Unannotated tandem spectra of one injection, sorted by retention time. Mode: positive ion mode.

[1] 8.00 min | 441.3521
106.0352 : 4
137.0964 : 3
161.0717 : 5
161.1411 : 6
163.0763 : 5
163.1509 : 4
181.1478 : 3
203.1373 : 3
261.1996 : 3
329.2110 : 3
371.3765 : 4
405.2574 : 4
425.3440 : 10
426.3425 : 3
439.3309 : 5
439.3590 : 8
439.3997 : 3
441.3541 : 100

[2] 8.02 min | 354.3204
97.1016 : 86
109.0971 : 47
114.1048 : 61
117.0761 : 100
153.1273 : 43
174.1277 : 18
183.0978 : 51
191.1023 : 78
199.1600 : 36
253.2237 : 32
261.2331 : 39
279.2003 : 67
324.0146 : 47
331.2954 : 89
333.2991 : 75
335.3452 : 82
349.2913 : 69
352.3207 : 50

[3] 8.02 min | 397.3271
76.0402 : 7
95.0480 : 6
105.0650 : 6
158.0997 : 5
181.0605 : 4
191.1696 : 6
199.1482 : 5
227.1679 : 4
241.1977 : 4
259.1691 : 5
272.1600 : 5
297.2501 : 4
376.1215 : 5
381.3196 : 5
395.2952 : 4
395.3242 : 4
395.3877 : 4
397.3255 : 100

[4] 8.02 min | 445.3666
111.0563 : 45
144.0759 : 47
175.0820 : 69
197.1178 : 43
199.1502 : 97
217.1659 : 71
242.1558 : 48
257.1858 : 59
267.1698 : 46
269.2011 : 48
299.2740 : 50
353.3209 : 53
383.3388 : 49
385.2988 : 64
409.3472 : 100
425.3159 : 74
443.3141 : 77
443.3443 : 79

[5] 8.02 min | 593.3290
90.9815 : 8
183.1321 : 6
215.1267 : 9
217.0994 : 6
251.2341 : 6
293.1659 : 9
295.2204 : 8
311.0709 : 6
412.3246 : 6
425.3203 : 7
437.2097 : 8
481.2063 : 9
492.2602 : 7
537.2652 : 17
551.3744 : 7
552.3957 : 6
590.4116 : 7
593.3232 : 100

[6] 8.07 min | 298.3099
102.0786 : 92
135.1166 : 80
153.1235 : 83
159.1192 : 95
173.1028 : 92
191.1847 : 61
199.1454 : 76
223.2120 : 90
241.1949 : 63
261.2504 : 100
279.2737 : 80
280.2885 : 69

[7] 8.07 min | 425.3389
97.1024 : 24
125.0612 : 24
180.9942 : 48
181.9874 : 22
199.0132 : 26
199.1037 : 23
219.1726 : 20
240.3023 : 29
259.1689 : 22
273.1827 : 21
274.0808 : 23
285.1862 : 30
324.2688 : 21
343.2475 : 24
349.1844 : 23
398.3091 : 30
423.3417 : 23
425.3429 : 100

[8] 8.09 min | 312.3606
109.1059 : 12
120.0907 : 2
149.0627 : 32
237.1278 : 7
277.1979 : 11
312.3619 : 100

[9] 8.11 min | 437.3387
107.0869 : 5
187.1470 : 9
201.1705 : 5
207.1076 : 5
211.1678 : 5
225.1588 : 5
236.1606 : 5
241.2001 : 5
263.1841 : 6
295.2704 : 5
311.1661 : 5
419.3334 : 12
419.3787 : 7
421.3416 : 6
422.3044 : 5
435.2923 : 12
435.3695 : 6
437.3410 : 100

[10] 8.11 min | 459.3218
163.0647 : 13
175.1373 : 14
191.1041 : 17
206.1996 : 14
229.1646 : 13
235.1770 : 16
243.2204 : 22
244.2191 : 23
301.1942 : 15
301.2289 : 15
317.2387 : 25
411.3661 : 29
412.3667 : 18
427.3663 : 15
439.1858 : 14
439.3664 : 56
440.3513 : 26
457.3638 : 100

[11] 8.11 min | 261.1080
129.0729 : 8
177.0748 : 5
243.2368 : 3
261.1069 : 100

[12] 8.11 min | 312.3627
211.1654 : 14
213.1012 : 15
259.1352 : 12
293.1997 : 16
294.1790 : 12
295.8980 : 6
312.3605 : 100

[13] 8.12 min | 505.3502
97.1005 : 12
115.0756 : 10
159.1110 : 14
161.1202 : 18
173.1097 : 14
341.1745 : 8
459.2684 : 8
463.3462 : 25
467.2148 : 7
467.3221 : 11
472.5526 : 7
481.2711 : 9
481.3719 : 8
502.2994 : 8
503.3299 : 7
503.4031 : 8
503.4508 : 10
505.3530 : 100

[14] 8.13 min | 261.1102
243.2193 : 10
253.7698 : 5
261.1074 : 100

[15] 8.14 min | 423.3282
105.0692 : 29
163.1538 : 28
180.9862 : 74
217.1736 : 36
227.0658 : 37
231.1936 : 21
239.1236 : 24
249.1067 : 24
257.2094 : 24
279.2288 : 27
293.1180 : 35
295.2444 : 25
327.2255 : 26
405.3052 : 30
407.2910 : 23
421.3468 : 41
421.3933 : 39
423.3276 : 100

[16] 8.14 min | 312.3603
83.0840 : 89
111.1177 : 93
115.1155 : 68
140.1574 : 100
148.9361 : 100
159.1008 : 53
161.0416 : 64
254.1949 : 64
294.2016 : 27
310.3115 : 69

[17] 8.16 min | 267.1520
85.1064 : 100
86.1005 : 65
95.0731 : 65
161.0988 : 25
211.1147 : 67
232.9693 : 66

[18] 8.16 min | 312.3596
149.0623 : 26
184.9478 : 4
312.3556 : 100

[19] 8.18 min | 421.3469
93.0552 : 26
131.0702 : 23
159.1074 : 22
163.1419 : 29
175.0572 : 23
180.9847 : 100
191.1836 : 24
201.0580 : 34
205.1607 : 41
213.1688 : 21
215.1870 : 23
243.2112 : 30
253.1701 : 26
269.0927 : 26
269.2199 : 29
274.2017 : 30
293.1177 : 22
421.3436 : 93

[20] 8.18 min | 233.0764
233.0117 : 17
233.0806 : 100

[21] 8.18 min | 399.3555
95.0540 : 51
119.0897 : 29
147.1118 : 44
171.1011 : 35
173.1356 : 48
177.1244 : 32
207.2000 : 31
213.1641 : 31
219.2187 : 25
227.1764 : 37
273.1928 : 28
303.2145 : 31
343.1926 : 31
343.2501 : 38
360.2809 : 29
381.2712 : 25
381.3529 : 100
382.3281 : 23

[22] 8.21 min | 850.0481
95.0695 : 25
175.1301 : 19
195.1428 : 19
225.1098 : 19
277.1613 : 25
398.2914 : 19
409.3639 : 20
427.3604 : 42
428.3442 : 26
437.3311 : 25
450.3287 : 26
546.9193 : 27
563.3694 : 20
565.3845 : 19
581.9343 : 21
609.9786 : 28
808.0128 : 100
812.6481 : 21

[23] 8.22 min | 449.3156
91.0484 : 89
144.0886 : 64
146.0920 : 76
149.1297 : 74
165.0717 : 85
173.1354 : 49
183.1932 : 70
207.2072 : 64
259.1858 : 41
275.0808 : 64
333.2867 : 62
389.2997 : 43
411.3627 : 43
419.2830 : 32
433.2950 : 46
433.3369 : 36
447.3094 : 100
447.3506 : 34

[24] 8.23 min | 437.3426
122.0642 : 60
142.1218 : 58
147.1163 : 63
162.0844 : 62
175.1055 : 96
190.1389 : 76
191.1079 : 47
191.1629 : 89
199.1085 : 70
201.1744 : 53
247.1625 : 53
293.2461 : 75
311.2332 : 48
394.2976 : 56
417.3452 : 46
419.3200 : 100
421.3192 : 61
434.3771 : 65

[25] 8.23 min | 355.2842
97.0548 : 28
113.0757 : 20
131.0819 : 11
139.1487 : 12
193.1833 : 5
222.0528 : 13
330.8724 : 11
333.2896 : 11
355.2883 : 100

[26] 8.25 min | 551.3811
117.0621 : 18
149.0626 : 40
212.0217 : 14
212.1058 : 30
231.1800 : 29
253.1682 : 35
337.3056 : 31
383.2889 : 34
405.3564 : 29
548.2991 : 25
548.7784 : 13
549.2611 : 19
549.3611 : 100

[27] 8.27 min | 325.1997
99.0415 : 29
111.1209 : 19
161.1292 : 20
213.1666 : 10
265.2431 : 12
267.2744 : 21
323.2807 : 22
325.1995 : 100

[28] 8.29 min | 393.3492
83.0884 : 47
97.1032 : 61
135.0794 : 30
139.1510 : 43
150.0332 : 29
157.0988 : 52
162.1418 : 24
171.1076 : 43
173.1323 : 41
189.1663 : 100
199.1383 : 24
205.1914 : 29
240.1837 : 29
255.1908 : 34
255.2176 : 53
283.2369 : 25
309.2310 : 30
324.2780 : 36

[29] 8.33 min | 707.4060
101.0769 : 5
117.0893 : 5
175.1362 : 30
215.1612 : 6
234.1837 : 5
262.1957 : 8
271.1335 : 4
293.2175 : 4
309.2203 : 5
331.0509 : 5
337.1825 : 5
349.2629 : 5
365.1307 : 8
651.3309 : 7
705.3766 : 5
705.4417 : 7
705.5015 : 6
707.3993 : 100

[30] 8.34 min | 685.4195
177.0207 : 19
183.0358 : 22
197.0404 : 22
223.0237 : 43
249.0030 : 37
267.0256 : 31
295.0083 : 100
313.0117 : 57
369.0808 : 29
410.3525 : 21
425.1422 : 93
481.1728 : 23
483.1842 : 24
499.2244 : 25
537.2511 : 20
563.4014 : 21
602.8938 : 20
650.4899 : 20

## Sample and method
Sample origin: Homo sapiens
Instrument: maXis
Study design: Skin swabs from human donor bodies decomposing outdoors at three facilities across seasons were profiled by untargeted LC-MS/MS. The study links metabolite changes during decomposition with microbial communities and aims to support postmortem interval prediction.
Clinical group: deceased
Material: skin swab
Method: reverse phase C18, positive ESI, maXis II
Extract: 80% methanol
Treatment: decomposition of donor body outdoors
Dataset: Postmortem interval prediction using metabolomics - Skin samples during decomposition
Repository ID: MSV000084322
